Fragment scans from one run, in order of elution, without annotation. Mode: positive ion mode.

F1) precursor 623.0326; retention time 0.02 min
# mass, Abund
540.0068, 999
623.0302, 963
477.9884, 399
558.0127, 249
475.9925, 202
393.9721, 195
455.9880, 180
413.9764, 173
415.9744, 132
331.9534, 132
541.0068, 94
351.9602, 82
457.9828, 64
478.9837, 53
353.9545, 49
373.9629, 46
289.9419, 46
291.9354, 45
395.9612, 44
559.0235, 42

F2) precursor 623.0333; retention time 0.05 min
# mass, Abund
540.0053, 999
623.0331, 965
477.9885, 393
558.0148, 317
475.9951, 260
393.9698, 243
455.9875, 201
413.9773, 178
415.9701, 163
541.0103, 127
331.9518, 110
351.9577, 86
478.9854, 63
353.9525, 62
289.9404, 60
457.9806, 59
290.9244, 58
373.9595, 57
559.0222, 48
269.9359, 47
329.9603, 43
274.9311, 41
391.9752, 41

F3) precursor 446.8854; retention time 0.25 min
# mass, Abund
185.9575, 999
169.9810, 492
114.8872, 386
214.0046, 343
201.9297, 285
112.8866, 234
221.0186, 222
236.9870, 171
280.0832, 161
194.9174, 153
219.0797, 149
260.0258, 137
287.9364, 124
229.9845, 119
135.9746, 118
296.0658, 109
187.9486, 105
165.9845, 103
98.9105, 94
354.9541, 94
199.9879, 93
104.1069, 91
228.0348, 89
216.9902, 83
391.0224, 82
191.0790, 80
275.9952, 79
203.9284, 78
150.0056, 74
176.0278, 74
265.9505, 70
213.9515, 69
271.9800, 69
362.9634, 68
178.0158, 67
244.0021, 65

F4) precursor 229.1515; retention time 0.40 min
# mass, Abund
142.0823, 999
229.1520, 998
205.0172, 115
131.0180, 102
114.0876, 81
116.0650, 79
114.0508, 75
100.0743, 72
210.1321, 70
187.0064, 59
97.0611, 56
112.1026, 55
175.0019, 52
177.0332, 50
124.0711, 50
169.0947, 43
105.0697, 42
95.0524, 40

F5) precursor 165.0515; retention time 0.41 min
# mass, Abund
120.0760, 999
103.0488, 784
104.0534, 106
95.0437, 81
107.0586, 53

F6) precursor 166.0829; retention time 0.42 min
# mass, Abund
120.0751, 999
103.0490, 850
121.0784, 100
104.0530, 71
95.0402, 42

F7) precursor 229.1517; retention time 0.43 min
# mass, Abund
229.1512, 999
142.0811, 942
143.0836, 194
170.0834, 90
114.0860, 86
143.0550, 61
124.0668, 60
114.0464, 59
184.0100, 58
137.0387, 54
152.0804, 53
116.0535, 51
170.9900, 48
129.0673, 46
162.0595, 46
164.1104, 46
158.0137, 46
146.9615, 45
100.0643, 45
186.0122, 44
127.0854, 43
174.0911, 43

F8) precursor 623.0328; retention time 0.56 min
# mass, Abund
540.0055, 999
623.0324, 755
477.9872, 428
558.0170, 375
393.9694, 259
475.9908, 216
455.9845, 212
413.9792, 153
415.9666, 131
331.9494, 122
351.9547, 112
540.9945, 83
289.9422, 74
478.9873, 66
457.9872, 58
395.9693, 56
269.9341, 51
290.9292, 51
353.9567, 50
333.9471, 50
287.9418, 47
125.9855, 46
557.9373, 46
477.9083, 44
352.9327, 44
391.9826, 44

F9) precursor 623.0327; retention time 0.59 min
# mass, Abund
540.0066, 999
623.0331, 965
477.9899, 457
558.0195, 425
393.9695, 306
455.9882, 251
475.9933, 250
413.9710, 180
415.9691, 164
541.0092, 163
351.9566, 114
331.9532, 113
289.9419, 101
457.9845, 86
287.9444, 80
559.0263, 80
373.9636, 66
311.9453, 61
353.9595, 59
416.9618, 55
204.9705, 53
290.9217, 47
395.9617, 46
333.9496, 44
291.9309, 44
274.9300, 44
352.9404, 43
245.9401, 43
411.9815, 42
329.9593, 42
478.9763, 41

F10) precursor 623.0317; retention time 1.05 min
# mass, Abund
540.0045, 999
623.0322, 908
477.9867, 359
558.0161, 288
475.9910, 263
393.9668, 259
455.9857, 215
413.9762, 157
415.9736, 150
331.9526, 139
541.0076, 118
351.9563, 81
457.9815, 59
289.9419, 59
395.9707, 55
373.9620, 54
269.9352, 54
204.9707, 51
290.9267, 50
311.9466, 48
287.9455, 47
478.9945, 46
416.9564, 43
559.0173, 41

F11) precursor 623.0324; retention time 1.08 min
# mass, Abund
540.0051, 999
623.0311, 984
477.9896, 446
558.0179, 289
475.9943, 256
393.9687, 242
455.9879, 207
413.9769, 170
415.9702, 150
331.9493, 138
541.0113, 127
289.9435, 91
351.9601, 86
457.9822, 80
478.9867, 65
329.9614, 62
290.9279, 60
353.9513, 60
559.0174, 52
311.9492, 51
291.9367, 47
395.9646, 47
287.9486, 46
391.9739, 44
125.9873, 43
349.9584, 42
204.9724, 42

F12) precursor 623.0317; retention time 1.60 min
# mass, Abund
540.0063, 999
623.0319, 902
477.9907, 414
558.0169, 335
393.9701, 286
475.9926, 257
455.9883, 233
415.9706, 174
413.9786, 164
541.0105, 123
331.9550, 120
457.9860, 82
351.9628, 82
291.9382, 66
353.9518, 57
289.9393, 55
559.0217, 51
373.9672, 49
395.9678, 44
329.9554, 43
287.9426, 42
309.9525, 42
349.9683, 41
478.9726, 40

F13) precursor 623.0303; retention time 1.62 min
# mass, Abund
540.0063, 999
623.0330, 876
477.9891, 396
558.0161, 345
475.9959, 243
393.9687, 238
455.9856, 179
413.9691, 137
541.0099, 137
415.9712, 133
331.9507, 121
351.9583, 98
478.9874, 76
289.9429, 75
290.9274, 61
457.9826, 56
287.9444, 53
291.9368, 50
269.9329, 49
353.9502, 46
125.9876, 43
349.9583, 42
333.9529, 41
329.9571, 41
411.9811, 40
391.9781, 40

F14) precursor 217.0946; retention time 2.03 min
# mass, Abund
144.0767, 999
143.0711, 194
124.0800, 73
103.0519, 67
143.0500, 66
145.0862, 66
157.0091, 66
163.0520, 60
133.0463, 57
180.0901, 57
205.9801, 57
145.0089, 54

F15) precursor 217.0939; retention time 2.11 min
# mass, Abund
144.0760, 999
145.0752, 153
143.0641, 145
200.0525, 80
203.0724, 74
116.0448, 72
148.0445, 72
131.0520, 66
115.0509, 65
106.0679, 65
146.0584, 59
215.0811, 55
145.0422, 54

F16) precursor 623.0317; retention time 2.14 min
# mass, Abund
540.0051, 999
623.0317, 951
477.9897, 428
558.0194, 355
393.9684, 230
475.9959, 229
455.9890, 206
413.9715, 153
415.9747, 145
331.9510, 121
541.0116, 117
289.9403, 86
457.9812, 75
351.9627, 71
478.9879, 66
373.9671, 60
559.0294, 59
353.9555, 56
557.9319, 53
290.9260, 51
311.9521, 49
329.9572, 49
287.9502, 43
291.9367, 41
269.9402, 41

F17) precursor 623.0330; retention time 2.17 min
# mass, Abund
540.0071, 999
623.0336, 899
477.9895, 365
558.0193, 343
475.9935, 227
455.9850, 227
393.9673, 205
413.9754, 170
415.9736, 169
331.9519, 165
541.0047, 123
351.9570, 96
289.9417, 89
457.9847, 76
373.9619, 68
269.9361, 67
291.9409, 66
290.9291, 66
478.9893, 54
329.9521, 52
287.9439, 51
247.9317, 50
559.0138, 45
353.9560, 42

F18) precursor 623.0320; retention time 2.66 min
# mass, Abund
540.0062, 999
623.0325, 976
477.9894, 392
558.0157, 310
393.9730, 264
475.9918, 233
455.9847, 212
415.9676, 161
541.0112, 126
413.9721, 125
351.9584, 114
331.9521, 101
457.9839, 72
287.9449, 69
289.9401, 63
329.9573, 62
395.9618, 59
353.9565, 53
373.9640, 53
290.9232, 49
559.0140, 47
478.9826, 46
291.9350, 44
349.9561, 42
391.9761, 42
125.9889, 41

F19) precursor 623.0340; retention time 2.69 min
# mass, Abund
540.0054, 999
623.0330, 946
477.9890, 436
558.0161, 342
393.9703, 240
475.9949, 218
455.9872, 196
413.9765, 144
351.9549, 117
331.9532, 114
415.9728, 108
541.0132, 98
457.9788, 86
289.9413, 77
395.9663, 56
204.9724, 55
353.9516, 53
290.9290, 50
287.9483, 50
373.9627, 49
291.9384, 43
311.9493, 40

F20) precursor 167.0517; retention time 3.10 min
# mass, Abund
151.0217, 999
114.9965, 943
133.0092, 727
167.0521, 679
115.0578, 639
153.0225, 616
120.0756, 543
119.0696, 536
125.1048, 536

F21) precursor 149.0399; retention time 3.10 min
# mass, Abund
133.0111, 999
115.0016, 703
102.9517, 322
135.0097, 289
134.0096, 282
104.9774, 252
118.0640, 249

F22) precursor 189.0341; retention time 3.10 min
# mass, Abund
169.0325, 999
167.0512, 280
170.0311, 162
133.0089, 134
151.0232, 98
139.9795, 58
168.0511, 51

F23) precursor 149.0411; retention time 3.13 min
# mass, Abund
115.0001, 999
133.0111, 982
132.9984, 811
134.0011, 590
131.0340, 581

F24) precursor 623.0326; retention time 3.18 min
# mass, Abund
540.0070, 999
623.0309, 906
477.9886, 454
558.0139, 363
475.9870, 257
455.9853, 224
393.9713, 216
413.9742, 185
415.9689, 170
331.9538, 146
541.0079, 128
351.9614, 95
289.9436, 76
457.9833, 70
329.9546, 63
290.9250, 57
291.9372, 54
353.9508, 52
245.9336, 51
373.9617, 50
125.9872, 50
391.9728, 49
478.9837, 49
287.9444, 49
559.0163, 47
395.9674, 44
269.9339, 42
411.9803, 41

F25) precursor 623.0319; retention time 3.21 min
# mass, Abund
540.0046, 999
623.0317, 949
477.9905, 460
558.0185, 385
475.9930, 303
393.9695, 290
455.9871, 266
413.9744, 195
331.9508, 158
415.9700, 153
541.0095, 123
351.9576, 119
289.9401, 100
353.9562, 75
329.9560, 75
373.9649, 72
457.9823, 64
290.9256, 61
287.9476, 60
291.9333, 54
395.9617, 53
478.9801, 53
559.0204, 51
333.9461, 51
352.9445, 49
269.9360, 45
391.9712, 44
125.9853, 42

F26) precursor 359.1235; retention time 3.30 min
# mass, Abund
257.0898, 999
229.0951, 421
256.0981, 249
331.0838, 216
357.0794, 182
283.1061, 150
285.0887, 142
255.1050, 130
258.0990, 111
327.0974, 110
227.1061, 97
313.0823, 95
136.0746, 90
212.0819, 89
285.0598, 88
284.1148, 84
241.0948, 80
187.0647, 80
332.0855, 77
268.0862, 70
230.0936, 69
281.0664, 67
271.1059, 66
197.1123, 65
141.1020, 61
228.1130, 60
265.0515, 59
129.0954, 58
245.0867, 57
260.9973, 57
283.0690, 56
241.0375, 54
258.0670, 53
256.0442, 52
347.0916, 52
149.0825, 51

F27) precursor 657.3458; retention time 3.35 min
# mass, Abund
360.1376, 999
227.1004, 444
199.1044, 302
361.1422, 250
245.0723, 175
185.1271, 153
263.0914, 124
473.2169, 104
157.1301, 97
657.3549, 74
342.1312, 70
298.2062, 65
185.0860, 65
200.1101, 63
622.0154, 47
120.0752, 46
229.1084, 46
183.1514, 46
173.1209, 46
228.0838, 44
282.0852, 44
246.0383, 42
352.0824, 41
362.1514, 40

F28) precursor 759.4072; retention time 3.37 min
# mass, Abund
362.1714, 999
245.0932, 230
363.1765, 226
265.1181, 132
298.1754, 123
759.4144, 104
364.1629, 87
398.2366, 78
199.1764, 71
227.1722, 60
695.4095, 55
181.0913, 52
478.2738, 45

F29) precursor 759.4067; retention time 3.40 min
# mass, Abund
362.1704, 999
245.0939, 184
363.1745, 172
298.1724, 124
265.1206, 122
759.4002, 109
227.1757, 61
364.1622, 53
199.1792, 53
284.1938, 50
478.2615, 48
181.0945, 46
398.2375, 43

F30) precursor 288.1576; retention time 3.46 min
# mass, Abund
175.1168, 999
129.0962, 252
271.1767, 214
158.0885, 189
185.0983, 150
253.1629, 143
156.1106, 135
120.0772, 108
240.1258, 79
110.0612, 77
211.1395, 75
173.1285, 66
215.1081, 66
176.1076, 65
130.0800, 64
136.0715, 59
183.1060, 59
244.1269, 56
115.0800, 56
211.1037, 56
112.0810, 55
147.0941, 51
117.0677, 51
182.1264, 50
200.1395, 49
113.0686, 48
239.1406, 48
114.0618, 48
157.1075, 47
227.1146, 47
194.1097, 47
262.1380, 47
140.0813, 47
174.1285, 46
255.1478, 45
140.0631, 45

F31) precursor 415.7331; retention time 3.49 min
# mass, Abund
185.1624, 999
129.0969, 941
213.1549, 429
240.1317, 398
412.1798, 352
136.0717, 345
187.1100, 310
301.1465, 231
288.1978, 202
315.1678, 194
185.0893, 160
175.1152, 159
249.1572, 155
400.2228, 131
173.1262, 127
114.0602, 125
255.1471, 122
186.1239, 121
215.1357, 118
227.1077, 118
159.1035, 113
120.0763, 108
372.2025, 107
183.1514, 106
329.1479, 103
199.1078, 99
157.0932, 99
241.1315, 96
129.0603, 94
147.0722, 94
203.1348, 92
186.1640, 89
286.1508, 89
185.1223, 88
222.1242, 86
207.1127, 85

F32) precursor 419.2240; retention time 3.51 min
# mass, Abund
227.1118, 999
185.1255, 460
110.0672, 449
157.1294, 431
207.1091, 347
201.0821, 259
136.0706, 234
120.0763, 227
129.0987, 216
328.1555, 210
201.1214, 183
209.0976, 167
239.1139, 158
173.0904, 158
229.1149, 121
318.1473, 121
171.1105, 118
228.1138, 113
183.1112, 98
249.0944, 97
345.2063, 97
244.0878, 93
336.1571, 90
314.1696, 89
156.0757, 88
199.1009, 82
363.1733, 82
407.2039, 82
173.1266, 81
294.1177, 77
187.1397, 74
159.1038, 73
292.1327, 71
192.1005, 71
267.1106, 70
186.1657, 69

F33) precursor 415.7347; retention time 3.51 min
# mass, Abund
185.1608, 999
129.0965, 944
136.0712, 873
240.1333, 627
227.1061, 466
258.1422, 292
187.0999, 270
213.1589, 259
120.0750, 249
301.1529, 246
249.1492, 236
116.0681, 230
229.1161, 201
186.1681, 164
412.1846, 163
215.1057, 158
157.1288, 144
159.1126, 139
201.0811, 137
227.1719, 137
197.1243, 132
215.1347, 131
329.1432, 127
315.1675, 126
241.1347, 124
114.0634, 123
137.0700, 121
272.1296, 116
173.0890, 115
297.1182, 114
102.0485, 111
201.1132, 109
199.1841, 106
256.1236, 106
207.1141, 106
229.1541, 105

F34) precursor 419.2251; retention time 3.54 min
# mass, Abund
227.1098, 999
157.1299, 481
110.0653, 475
185.1235, 384
328.1598, 259
201.0824, 230
201.1185, 181
129.0993, 171
173.0895, 137
314.1674, 127
209.1030, 127
183.1144, 117
228.1057, 117
294.1184, 108
173.1228, 105
136.0698, 105
318.1545, 102
199.1022, 99
407.2078, 89
120.0790, 87
239.1137, 80
338.1413, 72
187.1405, 72
300.1460, 72
211.1167, 71
336.1784, 71
158.1313, 71
249.1002, 69
308.1643, 65
267.1029, 63
310.1467, 62
391.2167, 62
157.0815, 57
171.1131, 57
209.0713, 55
159.1057, 52

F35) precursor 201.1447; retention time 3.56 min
# mass, Abund
175.1147, 999
158.0893, 300
130.0914, 248
116.0659, 223
156.1085, 119
176.1208, 113
185.1104, 99
150.0495, 61
194.1135, 59
110.0702, 44
159.0912, 43
130.0658, 42
115.0819, 41

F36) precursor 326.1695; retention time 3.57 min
# mass, Abund
120.0750, 999
129.0984, 339
262.1367, 272
147.1079, 243
215.1364, 124
130.0821, 108
121.0813, 103
251.0410, 102
233.0322, 91
233.1626, 91
226.1210, 78
103.0501, 71
153.0655, 62
199.0694, 56
240.1402, 56
243.1318, 50
263.1365, 50
245.1140, 48
102.0477, 43

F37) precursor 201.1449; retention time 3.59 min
# mass, Abund
175.1143, 999
130.0922, 322
116.0631, 316
112.0819, 223
158.0889, 190
185.1009, 149
133.0951, 135
115.0769, 117
106.9809, 113
156.0988, 111
194.1126, 94
156.1149, 87
158.0615, 87
157.1039, 78
175.0746, 78
159.0958, 74
159.0803, 68
114.0899, 66
147.1449, 60
176.0218, 57
116.0395, 57
184.0700, 56
143.0838, 53
113.0480, 52
107.0499, 51
115.0415, 50
121.0330, 50
151.9742, 50

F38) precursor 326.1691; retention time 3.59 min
# mass, Abund
120.0755, 999
262.1420, 338
129.0965, 261
233.0349, 241
147.1083, 196
251.0494, 145
153.0609, 132
245.1134, 128
136.0687, 127
130.0737, 122
181.0598, 106
120.0422, 101
154.0718, 82
199.0671, 82
240.1420, 81
227.0711, 79
228.0931, 79
157.0938, 77
226.1101, 74
152.0566, 73
216.1516, 73
215.1262, 72
103.0485, 69
234.1451, 68
244.1275, 67
229.0664, 67
209.1271, 65
150.1013, 64
195.1127, 64
213.1166, 62
274.1841, 62
263.1390, 62
233.1601, 60
121.0803, 60
243.1762, 59
229.1010, 59

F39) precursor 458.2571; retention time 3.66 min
# mass, Abund
199.1783, 999
454.2776, 260
175.1197, 250
227.1698, 234
136.0744, 182
437.2459, 156
199.1455, 149
200.1770, 147
129.1017, 146
185.1625, 144
181.0940, 135
129.0898, 128
455.2817, 118
208.0621, 102
171.1115, 92
285.1504, 87
274.1845, 85
426.2409, 85
120.0759, 84
269.1209, 84
275.1790, 84
245.0788, 83
201.1212, 81
186.1632, 80
183.1127, 78
144.0800, 78
227.1107, 74
393.1457, 70
158.0907, 66
257.1539, 66
427.2436, 65
239.1793, 64
284.1913, 64
344.1530, 64
272.1684, 63
228.1277, 62

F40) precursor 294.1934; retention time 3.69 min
# mass, Abund
239.1482, 999
256.1741, 496
185.0966, 242
225.1657, 207
129.0953, 192
197.1222, 180
185.1592, 152
183.1516, 147
175.1158, 132
257.1620, 126
157.1064, 115
270.1799, 111
116.0637, 107
219.1246, 104
240.1474, 96
136.0693, 86
253.1654, 85
287.1533, 84
201.1121, 82
274.1837, 80
120.0777, 79
239.1081, 78
211.1587, 74
115.0789, 73
228.1642, 71
211.1198, 69
288.2007, 69
126.0551, 68
226.1750, 67
226.1204, 65
185.1270, 62
271.1564, 60
143.0787, 55
222.1145, 55
115.0460, 50
243.1973, 50

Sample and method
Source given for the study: animalia
MS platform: maXis
Preparation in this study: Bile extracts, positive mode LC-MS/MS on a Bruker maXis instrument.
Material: bile
Method: positive mode LC-MS/MS, maXis
Study: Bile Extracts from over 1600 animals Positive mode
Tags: Bile Acids, Animals, Bile Salts
